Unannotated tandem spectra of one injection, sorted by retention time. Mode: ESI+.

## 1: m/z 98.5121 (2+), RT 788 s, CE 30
+++ (>40%)	70.065; 81.070; 100.076
++ (10-40%)	55.055; 57.045; 70.623; 72.045; 79.055
+ (<10%)	54.034; 58.029; 71.061; 72.937; 74.998; 82.029; 103.862; 112.666; 137.405; 165.760

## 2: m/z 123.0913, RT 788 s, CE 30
+++ (>40%)	123.091
++ (10-40%)	83.061
+ (<10%)	68.050; 80.050; 82.065

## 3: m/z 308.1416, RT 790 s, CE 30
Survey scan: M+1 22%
+++ (>40%)	308.142
+ (<10%)	308.068; 308.201; 308.216; 308.293

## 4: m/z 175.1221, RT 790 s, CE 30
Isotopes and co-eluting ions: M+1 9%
+++ (>40%)	175.122
+ (<10%)	146.083

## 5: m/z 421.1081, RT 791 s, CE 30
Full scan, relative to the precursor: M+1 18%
+++ (>40%)	421.109
+ (<10%)	89.060; 110.060; 157.047; 305.061; 305.110; 349.098; 375.111; 376.250

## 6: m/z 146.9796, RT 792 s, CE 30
+++ (>40%)	79.055; 123.964; 132.068

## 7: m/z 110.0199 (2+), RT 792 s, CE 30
+++ (>40%)	87.004
++ (10-40%)	96.009; 98.512; 113.964; 131.974
+ (<10%)	66.491; 77.999; 87.506; 88.004; 89.507; 97.010; 99.512; 110.020; 115.964; 154.990

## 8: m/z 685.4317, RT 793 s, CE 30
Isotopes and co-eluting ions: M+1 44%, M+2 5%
+++ (>40%)	685.432
+ (<10%)	76.155; 76.160; 76.272

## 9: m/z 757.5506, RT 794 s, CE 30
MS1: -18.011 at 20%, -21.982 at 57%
+++ (>40%)	184.073
++ (10-40%)	86.097; 146.981
+ (<10%)	124.999; 552.504; 574.486; 698.476; 757.550

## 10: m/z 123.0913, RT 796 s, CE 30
+++ (>40%)	123.091
++ (10-40%)	83.061
+ (<10%)	80.050

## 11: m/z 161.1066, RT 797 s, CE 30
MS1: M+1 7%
+++ (>40%)	161.107
+ (<10%)	146.083

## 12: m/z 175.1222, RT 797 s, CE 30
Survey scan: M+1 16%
+++ (>40%)	175.122
+ (<10%)	146.083

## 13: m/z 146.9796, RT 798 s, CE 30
+++ (>40%)	79.055; 106.065; 123.964; 132.068

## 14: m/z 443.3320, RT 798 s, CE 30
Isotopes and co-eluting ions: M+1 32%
+++ (>40%)	443.333
+ (<10%)	261.129

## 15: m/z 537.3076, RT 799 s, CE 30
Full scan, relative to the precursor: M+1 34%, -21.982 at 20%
+++ (>40%)	537.308
+ (<10%)	59.698; 59.701

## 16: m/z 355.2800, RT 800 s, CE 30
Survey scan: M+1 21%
+++ (>40%)	355.280
+ (<10%)	73.029; 81.070; 95.086; 109.101

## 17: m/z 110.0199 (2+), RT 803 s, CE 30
+++ (>40%)	87.004
++ (10-40%)	96.009; 98.512; 113.964; 131.974
+ (<10%)	77.999; 87.506; 88.004; 89.507; 96.843; 97.010; 99.014; 99.512; 110.020; 154.990

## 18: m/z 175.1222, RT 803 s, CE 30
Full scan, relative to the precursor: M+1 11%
+++ (>40%)	175.122
+ (<10%)	146.083

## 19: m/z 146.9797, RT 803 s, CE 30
+++ (>40%)	79.055; 106.065; 123.964; 132.068

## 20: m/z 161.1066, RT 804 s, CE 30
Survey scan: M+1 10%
+++ (>40%)	161.107
+ (<10%)	146.083

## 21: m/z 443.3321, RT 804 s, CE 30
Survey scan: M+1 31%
+++ (>40%)	443.333
+ (<10%)	73.029

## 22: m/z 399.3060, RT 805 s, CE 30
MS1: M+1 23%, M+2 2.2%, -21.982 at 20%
+++ (>40%)	399.306
+ (<10%)	73.029

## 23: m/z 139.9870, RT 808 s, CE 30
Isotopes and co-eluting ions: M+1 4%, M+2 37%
+++ (>40%)	116.972
++ (10-40%)	139.988
+ (<10%)	56.838; 57.661; 57.935; 68.427; 69.422; 82.299; 84.221; 89.231; 101.189

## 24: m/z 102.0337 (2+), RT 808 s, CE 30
+++ (>40%)	56.965; 67.510; 79.018
++ (10-40%)	69.345; 76.516; 88.023; 204.093
+ (<10%)	56.813; 74.291; 87.252; 181.466; 189.900; 193.455; 201.688

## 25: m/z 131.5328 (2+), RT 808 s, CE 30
+++ (>40%)	51.056; 52.780; 88.004; 96.842; 120.138; 249.962

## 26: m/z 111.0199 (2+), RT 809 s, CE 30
+++ (>40%)	88.004; 97.010
++ (10-40%)	89.002; 98.007; 99.512; 115.964; 133.974
+ (<10%)	78.999; 88.503; 100.510; 106.015; 108.518; 109.515; 116.972; 117.960; 118.967; 138.979

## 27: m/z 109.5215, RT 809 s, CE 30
+++ (>40%)	87.004
++ (10-40%)	88.004; 96.009; 97.010
+ (<10%)	74.998; 77.999; 86.007; 98.014

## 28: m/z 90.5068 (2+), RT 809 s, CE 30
+++ (>40%)	55.244; 69.786; 72.081; 93.583; 115.963; 121.912

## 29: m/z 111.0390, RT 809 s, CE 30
+++ (>40%)	88.005; 97.010
++ (10-40%)	89.002; 98.007
+ (<10%)	78.999; 87.004; 106.015; 107.012

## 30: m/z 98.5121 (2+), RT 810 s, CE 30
+++ (>40%)	69.562; 81.070
++ (10-40%)	52.921; 55.055; 56.943; 56.965; 57.936; 70.066; 72.938; 79.055; 100.075; 119.278; 119.761
+ (<10%)	73.506; 136.019

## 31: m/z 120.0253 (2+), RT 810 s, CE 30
+++ (>40%)	68.930; 96.841
++ (10-40%)	51.525; 51.917; 54.066; 61.352; 74.060; 93.070; 103.420; 117.414; 158.797

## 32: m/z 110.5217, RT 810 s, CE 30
+++ (>40%)	87.004; 88.004; 97.010
++ (10-40%)	96.009
+ (<10%)	77.999; 78.999; 89.002; 98.007; 106.015

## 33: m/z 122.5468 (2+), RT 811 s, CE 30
+++ (>40%)	80.050; 95.049; 124.087
++ (10-40%)	72.938; 79.018; 79.055; 81.070; 88.024; 96.045
+ (<10%)	56.965; 67.510; 69.919; 82.065; 83.061; 90.948; 100.025; 105.033; 106.029

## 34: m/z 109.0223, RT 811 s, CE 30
+++ (>40%)	87.004
++ (10-40%)	96.009
+ (<10%)	72.938; 77.999; 86.007; 95.012

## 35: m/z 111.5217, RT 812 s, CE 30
+++ (>40%)	88.005; 89.002; 97.010; 98.007
+ (<10%)	78.999; 79.997; 90.001; 106.015; 107.012

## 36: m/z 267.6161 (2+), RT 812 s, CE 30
+++ (>40%)	136.061; 213.955
++ (10-40%)	57.071; 226.940; 244.949; 269.980; 473.175; 491.186
+ (<10%)	67.055; 69.070; 71.086; 81.070; 83.086; 95.086; 109.101; 188.924; 195.945; 435.158

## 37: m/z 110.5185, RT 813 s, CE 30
+++ (>40%)	87.004
++ (10-40%)	88.004; 96.009; 97.010
+ (<10%)	72.938; 77.999; 106.015

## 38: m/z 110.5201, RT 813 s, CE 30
+++ (>40%)	87.004
++ (10-40%)	88.004; 96.009; 97.010
+ (<10%)	77.999

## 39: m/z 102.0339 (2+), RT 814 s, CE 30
+++ (>40%)	56.965; 79.018; 88.023
++ (10-40%)	60.045; 67.510; 74.061; 76.516; 85.029; 90.526
+ (<10%)	56.050; 57.070; 58.505; 70.013; 79.520; 84.045; 85.521; 97.029; 99.531

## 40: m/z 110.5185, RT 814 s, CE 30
+++ (>40%)	87.004
++ (10-40%)	88.004; 96.009; 97.010
+ (<10%)	77.999

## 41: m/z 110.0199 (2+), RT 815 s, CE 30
+++ (>40%)	87.004
++ (10-40%)	96.009; 98.512; 113.964; 131.974
+ (<10%)	72.938; 77.999; 87.506; 88.004; 97.010; 115.964

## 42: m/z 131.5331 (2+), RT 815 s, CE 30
+++ (>40%)	85.048; 86.097; 90.903; 99.512
++ (10-40%)	59.777; 69.795; 71.930; 84.045; 88.004; 89.940; 97.010; 97.015; 107.951; 108.517; 125.961; 141.950; 149.940; 160.378

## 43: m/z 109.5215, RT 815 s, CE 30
+++ (>40%)	87.004
++ (10-40%)	96.009
+ (<10%)	77.999; 86.007

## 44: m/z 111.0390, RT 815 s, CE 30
+++ (>40%)	88.004; 97.010
++ (10-40%)	87.004; 89.002; 98.007
+ (<10%)	70.942; 78.999; 96.010; 99.014; 106.015; 107.013

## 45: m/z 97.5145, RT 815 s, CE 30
+++ (>40%)	56.943; 56.965; 70.066; 72.937; 87.004
++ (10-40%)	53.070; 55.935

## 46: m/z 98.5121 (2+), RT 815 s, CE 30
+++ (>40%)	81.070; 87.004
++ (10-40%)	50.172; 56.943; 56.965; 57.639; 66.094; 70.066; 70.402; 74.618; 74.861; 76.884; 79.055; 113.964; 128.041; 142.316; 161.789

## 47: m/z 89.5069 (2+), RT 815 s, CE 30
+++ (>40%)	72.081; 87.004; 113.964; 131.974
++ (10-40%)	67.827; 67.831; 72.938; 96.010; 96.839; 98.512
+ (<10%)	61.029; 72.045; 84.502; 108.958; 114.537; 154.989

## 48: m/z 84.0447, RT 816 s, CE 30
+++ (>40%)	84.045
++ (10-40%)	56.050
+ (<10%)	53.003; 57.054; 67.055

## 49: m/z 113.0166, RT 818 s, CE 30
+++ (>40%)	72.938
++ (10-40%)	90.948
+ (<10%)	70.029; 71.941; 90.001; 91.001; 96.008; 99.006; 108.958

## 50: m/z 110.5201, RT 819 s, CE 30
+++ (>40%)	87.004
++ (10-40%)	88.004; 96.009; 97.010
+ (<10%)	77.999

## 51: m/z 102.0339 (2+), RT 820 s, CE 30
+++ (>40%)	56.965; 60.045; 79.018; 88.023
++ (10-40%)	67.510; 74.061; 76.516; 85.029; 90.526
+ (<10%)	56.050; 57.034; 57.070; 58.505; 70.013; 79.520; 84.045; 97.029; 99.531

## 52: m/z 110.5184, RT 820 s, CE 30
+++ (>40%)	87.004
++ (10-40%)	88.004; 96.009; 97.010
+ (<10%)	77.999

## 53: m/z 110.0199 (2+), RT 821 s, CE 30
+++ (>40%)	87.004
++ (10-40%)	96.009; 97.010; 98.512; 113.964; 131.974
+ (<10%)	77.999; 86.505; 87.506; 88.005; 115.964

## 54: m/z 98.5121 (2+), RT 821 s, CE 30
+++ (>40%)	81.070; 87.004; 113.964
++ (10-40%)	56.965; 69.796; 70.066; 72.937; 79.055; 98.512; 131.974
+ (<10%)	54.025; 96.843; 100.076; 141.501; 145.687; 160.693

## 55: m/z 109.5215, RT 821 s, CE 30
+++ (>40%)	87.004
++ (10-40%)	96.009
+ (<10%)	77.999; 86.007

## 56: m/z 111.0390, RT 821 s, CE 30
+++ (>40%)	88.004; 97.010
++ (10-40%)	87.004; 89.002; 98.007
+ (<10%)	70.942; 77.999; 78.999; 96.010; 99.014; 106.015; 107.013

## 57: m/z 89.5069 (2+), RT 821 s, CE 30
+++ (>40%)	87.004; 113.964; 131.974
++ (10-40%)	72.081; 72.938; 96.009; 98.512
+ (<10%)	61.029; 70.621; 72.045; 74.998; 75.497; 77.999; 87.506; 108.958; 154.668; 154.990; 170.255

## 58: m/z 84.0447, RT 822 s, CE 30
+++ (>40%)	84.045
++ (10-40%)	56.050
+ (<10%)	53.003; 57.034; 67.055

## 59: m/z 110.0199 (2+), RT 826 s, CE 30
+++ (>40%)	87.004
++ (10-40%)	96.009; 98.512; 113.964; 131.974
+ (<10%)	77.999; 86.506; 87.506; 88.004; 89.507; 97.010; 99.512; 115.964

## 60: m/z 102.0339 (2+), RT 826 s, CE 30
+++ (>40%)	56.965; 60.045; 79.018; 85.029; 88.023
++ (10-40%)	67.510; 74.060; 76.516
+ (<10%)	56.050; 57.034; 57.071; 58.505; 70.013; 74.097; 84.045; 90.526; 97.029; 99.531

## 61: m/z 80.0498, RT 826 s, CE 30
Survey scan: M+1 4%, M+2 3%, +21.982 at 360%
+++ (>40%)	80.050
++ (10-40%)	53.003; 53.039
+ (<10%)	53.998; 54.006; 54.035; 62.991; 65.039; 65.994; 66.047; 67.990; 68.947

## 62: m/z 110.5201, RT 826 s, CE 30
+++ (>40%)	87.004
++ (10-40%)	88.004; 96.009; 97.010
+ (<10%)	77.999; 99.014

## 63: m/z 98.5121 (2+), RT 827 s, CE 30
+++ (>40%)	81.070; 87.004; 113.964
++ (10-40%)	56.965; 70.065; 79.054; 96.010; 131.974
+ (<10%)	55.055; 57.820; 59.330; 69.689; 71.050; 72.938; 77.999; 82.801; 98.512

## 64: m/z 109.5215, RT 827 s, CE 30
+++ (>40%)	87.004
++ (10-40%)	96.009
+ (<10%)	77.999; 86.007

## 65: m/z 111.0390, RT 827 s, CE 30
+++ (>40%)	88.004; 97.010
++ (10-40%)	87.004; 89.002; 98.007
+ (<10%)	70.942; 78.999; 96.010; 99.014; 100.014; 106.015; 107.012

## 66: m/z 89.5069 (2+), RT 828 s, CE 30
+++ (>40%)	72.081; 87.004; 113.964; 131.974
++ (10-40%)	72.045; 72.938; 96.009; 98.512; 108.958
+ (<10%)	61.029; 70.066; 74.998; 75.496; 77.999; 84.502; 86.506; 108.624; 154.989

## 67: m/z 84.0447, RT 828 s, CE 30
+++ (>40%)	84.045
++ (10-40%)	56.050
+ (<10%)	53.003; 57.034; 57.054; 67.055

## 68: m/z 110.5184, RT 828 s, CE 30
+++ (>40%)	87.004
++ (10-40%)	88.004; 96.009; 97.010
+ (<10%)	77.999

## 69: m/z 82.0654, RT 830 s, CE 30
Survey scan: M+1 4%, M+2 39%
+++ (>40%)	53.003; 55.055; 82.065
++ (10-40%)	56.965; 71.033; 80.058

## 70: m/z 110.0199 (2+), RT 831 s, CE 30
+++ (>40%)	87.004
++ (10-40%)	88.004; 96.009; 98.512; 113.964; 131.974
+ (<10%)	77.999; 87.506; 89.507; 97.010; 99.512; 115.964

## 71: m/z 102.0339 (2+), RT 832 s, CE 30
+++ (>40%)	56.965; 60.045; 79.018; 85.029; 88.023
++ (10-40%)	67.510; 74.061; 76.516
+ (<10%)	56.050; 57.034; 57.071; 58.505; 70.013; 84.045; 85.521; 90.526; 97.008; 99.531

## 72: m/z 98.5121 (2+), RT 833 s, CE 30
+++ (>40%)	81.070; 87.004; 113.964
++ (10-40%)	55.055; 56.965; 70.066; 79.055; 96.009; 98.512; 131.974
+ (<10%)	55.018; 69.446; 69.450; 72.045; 72.938; 83.013; 88.004; 96.842

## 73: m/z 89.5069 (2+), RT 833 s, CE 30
+++ (>40%)	72.081; 87.004; 113.964; 131.974
++ (10-40%)	61.029; 72.045; 72.938; 96.010; 98.512; 108.958
+ (<10%)	56.965; 69.758; 75.496; 77.999; 87.506; 154.990

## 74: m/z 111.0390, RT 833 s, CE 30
+++ (>40%)	88.004; 97.010
++ (10-40%)	87.004; 89.002; 98.007; 106.015
+ (<10%)	69.070; 70.942; 77.999; 78.999; 96.010; 99.014; 107.012

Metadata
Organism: Homo sapiens
Run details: time: 72 h pyruvate deprivation; treatment: nicotinamide 10 mM for 6 h, then pyruvate deprivation; method: positive mode, HSS T3 reversed phase; material: colorectal cancer cells; strain: RKO; chromatography: Reversed phase; ACQUITY UPLC HSS T3 (100 x 2.1mm,1.8um)
Study: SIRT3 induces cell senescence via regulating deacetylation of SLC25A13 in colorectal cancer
